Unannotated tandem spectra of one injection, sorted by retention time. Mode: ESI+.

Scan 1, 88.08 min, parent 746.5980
184.0110|100
448.2673|1
463.4283|2
547.4318|12
605.7115|26
661.0997|2
683.4755|2
686.2600|6
687.1898|2
688.2552|3
689.1870|2
703.5653|5
704.5537|3
711.1667|3
716.6399|2
727.8960|4
728.6847|8
729.5640|11

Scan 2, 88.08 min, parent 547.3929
95.0845|3
97.0998|3
109.0999|5
121.0634|5
123.1151|3
133.0842|11
137.9982|3
165.0882|3
193.0102|43
220.9744|3
224.9734|5
248.2062|3
263.0144|13
266.9804|3
291.2269|3
292.2311|3
305.1340|100
467.2118|4

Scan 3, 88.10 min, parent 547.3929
305.1216|100
323.1204|19
361.2074|2
417.3429|7
433.9695|3
435.2321|65
459.1243|2
462.2432|3
463.1982|3
486.5711|3
487.2690|7
488.0153|2
489.2746|9
490.2228|4
528.8691|10
529.6206|22
530.4306|44
538.6892|7

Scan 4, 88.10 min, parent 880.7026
97.1000|1
124.9981|3
146.9797|29
184.0708|100
675.6549|15
697.6371|9
821.6266|29
880.7072|4

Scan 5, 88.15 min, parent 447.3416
85.1176|10
141.0612|46
149.0051|4
166.9552|2
289.0642|100
291.1755|2
307.0504|29
362.4160|2
387.0855|8
388.9621|8
391.4426|2
401.3364|4
404.2160|2
419.3232|4
429.2073|21
430.3170|10
431.0741|4
439.2172|2

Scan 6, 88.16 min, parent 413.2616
171.0552|6
189.0058|6
255.2540|4
269.2317|3
273.1296|2
301.1415|100
313.1873|3
325.2527|3
339.1298|4
353.1375|10
354.1389|2
355.0821|7
369.3699|4
371.1692|6
377.2494|2
385.3166|2
395.1684|29
396.2216|8

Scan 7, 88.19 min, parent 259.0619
114.9121|7
116.9667|2
121.0268|1
156.9582|6
175.1090|1
198.8853|1
217.0148|11
230.2441|1
241.1538|1
259.0616|100

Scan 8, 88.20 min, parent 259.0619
123.1354|15
147.1277|33
157.1095|30
159.0831|28
196.0806|29
199.0770|78
201.1437|16
203.2220|19
213.2602|26
214.1157|13
215.1475|57
216.1002|21
217.1574|78
229.0227|18
231.2437|30
240.2518|22
241.2648|100
242.2413|77

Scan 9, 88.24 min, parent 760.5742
184.0219|100
281.0492|5
283.0580|3
429.2008|2
431.1318|3
503.0311|3
504.2430|3
505.2130|3
547.3577|7
619.7333|3
653.1060|2
700.5249|4
701.7683|3
702.7820|4
715.9788|2
724.4462|2
742.5409|12
743.5903|12

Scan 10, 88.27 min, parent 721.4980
183.9926|100
185.0356|14
397.3591|6
533.4264|6
595.4476|12
636.5020|7
639.1118|5
645.4574|5
658.0448|4
660.6543|8
661.5094|21
663.2947|12
677.0554|6
686.6578|5
701.8177|4
703.0051|21
703.7390|15
704.5540|6

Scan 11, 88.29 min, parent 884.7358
183.9978|100
505.3729|3
508.4980|3
554.8259|3
600.1580|5
601.4824|4
616.6655|4
618.6082|7
701.8550|4
790.2018|3
797.5647|4
799.6541|7
824.5780|16
825.6206|5
826.7000|5
840.7954|5
866.8037|11
867.7811|11

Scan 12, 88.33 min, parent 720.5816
184.0272|100
263.1946|2
477.5635|3
533.5616|3
579.5937|4
580.4254|2
593.5322|3
594.5544|4
632.6594|5
635.3774|6
657.3234|2
660.2649|7
662.1866|5
684.7609|5
691.3141|2
702.5764|22
703.4824|7
711.8979|3

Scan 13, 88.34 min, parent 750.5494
95.0840|1
124.9983|4
135.0789|1
184.0708|100
185.0742|22
186.0751|6
205.9585|1
266.2810|1
314.8992|2
315.8987|3
316.8987|7
398.9898|6
399.9911|5
400.9916|11

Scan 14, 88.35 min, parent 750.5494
183.9747|99
185.0686|14
364.3635|76
387.2095|32
390.3409|39
523.5270|12
537.5421|11
609.6179|17
690.4093|31
691.8562|96
692.9390|24
705.5060|14
707.5260|14
715.2804|16
731.8391|44
732.6265|86
733.5242|36
750.5535|100

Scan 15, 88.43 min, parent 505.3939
319.1384|5
385.7856|5
411.4059|5
417.3893|5
423.1879|6
431.3650|8
442.2137|5
443.2963|6
445.1830|41
446.1429|10
447.2476|32
459.0428|10
463.2642|16
469.3965|8
487.4770|100
488.4580|28
489.3884|7
497.0015|32

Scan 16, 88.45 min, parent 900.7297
184.0260|77
492.4549|10
506.3178|10
601.4901|42
603.7134|32
621.5990|25
636.6666|10
815.6617|29
826.5448|12
840.0364|10
841.5635|67
843.4159|9
856.4667|11
864.6483|12
865.6575|12
869.3666|11
882.6920|62
883.7728|100

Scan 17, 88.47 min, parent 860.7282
184.0016|100
185.0988|10
186.1820|11
481.4189|5
675.7252|11
677.7108|6
730.6119|6
731.8105|5
773.6949|12
784.8016|5
800.7865|8
802.3264|17
803.0724|6
824.9022|10
828.7649|6
830.3616|7
842.7903|17
843.6161|15

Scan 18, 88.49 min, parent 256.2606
110.0987|5
116.1287|7
140.0699|8
153.0822|4
156.1842|8
167.1061|5
182.0259|10
186.1702|4
193.2466|9
196.0424|50
198.2069|19
210.2578|11
211.2005|8
214.1492|31
220.0274|26
238.1474|100
239.1147|61
256.2592|6

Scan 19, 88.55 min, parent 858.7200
184.0035|100
184.9740|2
254.1924|1
575.0602|3
576.5213|2
594.5082|2
601.5277|2
602.7001|2
618.6373|1
675.5542|2
717.7252|1
783.9904|3
798.4147|4
800.0756|2
801.0496|2
839.8322|2
841.2927|10
845.1781|1

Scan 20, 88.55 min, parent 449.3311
95.0845|18
106.8915|17
125.0244|17
134.0153|17
137.9982|64
166.9664|16
179.0247|46
207.9621|29
208.8585|14
222.9732|22
224.9754|100
264.9803|19
265.0027|22
266.9844|75
304.9407|55
317.2536|17
368.2511|16
391.2221|22

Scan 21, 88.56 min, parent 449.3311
179.1068|6
223.1705|10
271.2083|8
290.3557|14
291.2603|11
323.2527|8
349.3552|6
375.2374|11
389.1366|38
390.3373|17
391.1875|51
393.2014|13
405.1812|11
406.0492|10
407.0663|15
413.2052|15
431.2429|100
432.1643|6

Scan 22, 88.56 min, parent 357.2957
109.0998|8
115.0376|100
116.9656|8
224.9763|8
266.9959|8
268.9911|14
273.9695|12
285.0056|24
286.0067|15
286.8924|7
287.0026|94
296.9144|8
314.9224|15
315.0082|17
315.1647|6
332.9300|10
339.1895|6
341.7921|7

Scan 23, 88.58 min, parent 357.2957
115.0279|43
133.0302|25
226.8942|21
245.2223|100
251.2078|8
269.0834|19
287.0140|7
291.3433|7
296.3090|11
297.1202|31
299.2194|8
300.1365|11
313.1272|6
315.2898|10
321.2396|10
322.2404|11
339.2746|71
340.2758|27

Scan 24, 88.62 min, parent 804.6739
184.0688|100
185.0694|4
520.5274|4
547.4512|10
566.6034|7
591.3911|8
621.6011|6
663.6987|5
688.5442|5
744.6466|11
745.5922|20
746.8645|8
761.3893|12
763.3762|5
768.2289|4
783.4796|4
786.4984|37
787.5662|16

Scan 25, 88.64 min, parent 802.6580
183.9284|100
470.5293|4
545.6700|5
546.6019|5
560.1869|3
645.7542|4
678.5873|4
700.7134|5
714.9904|3
742.5916|15
743.5070|9
755.2708|5
756.4563|4
759.6320|12
770.6077|6
784.6653|24
785.4492|9
793.3696|3

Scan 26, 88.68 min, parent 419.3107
96.9855|4
108.8591|4
109.0998|5
111.0909|5
123.0884|5
133.0849|6
135.0786|25
149.0214|100
153.0916|4
207.9614|8
244.9127|4
274.6948|4
275.9677|8
318.9667|7
350.7012|5
360.8347|42
383.2658|4
401.2380|6

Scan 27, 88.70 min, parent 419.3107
85.1202|8
127.0291|40
149.0482|11
275.0108|100
289.1797|3
293.1296|38
297.0934|4
359.1522|15
360.0505|3
361.0432|7
363.2101|4
375.1340|4
376.9168|7
383.3271|4
400.3952|4
401.3181|37
402.2466|12
410.4992|3

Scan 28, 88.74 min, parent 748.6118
184.0231|100
185.0312|7
364.3390|12
385.3795|6
563.6080|5
607.6147|7
662.8971|4
663.5476|3
687.9266|7
688.6483|6
689.7001|3
690.6147|9
702.7673|3
712.3146|3
729.9059|8
730.5736|20
731.4741|7
739.6201|4

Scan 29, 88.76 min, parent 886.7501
184.0354|100
185.0268|10
257.3099|5
596.3251|7
602.4631|6
617.5315|7
672.4359|5
684.5253|5
730.7656|5
752.4636|7
793.3607|6
801.9460|6
826.6201|21
827.8182|16
840.6533|10
842.9460|6
868.5255|39
869.5356|20

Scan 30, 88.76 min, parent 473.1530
103.0742|7
109.0999|2
116.9668|7
192.0978|2
195.0332|60
196.9836|2
209.0740|3
217.0398|5
237.0797|47
278.7319|2
291.7193|2
305.0902|3
320.9622|10
361.1517|31
363.0098|7
394.4828|3
417.2135|100
464.9549|3

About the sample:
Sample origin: Homo sapiens
Mass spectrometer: LTQ Orbitrap Velos
This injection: strain: Calu-3; treatment: pandemic H1N1 influenza virus (Cal04); extract: MPLEx chloroform/methanol, organic phase (lipids); method: lipidomics LC-MS/MS, positive mode, C18 column, LTQ Orbitrap Velos; material: cultured lung cells, lipid extract; time: 7 h
Data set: Human Calu-3 cell lipidome response to H1N1
MassIVE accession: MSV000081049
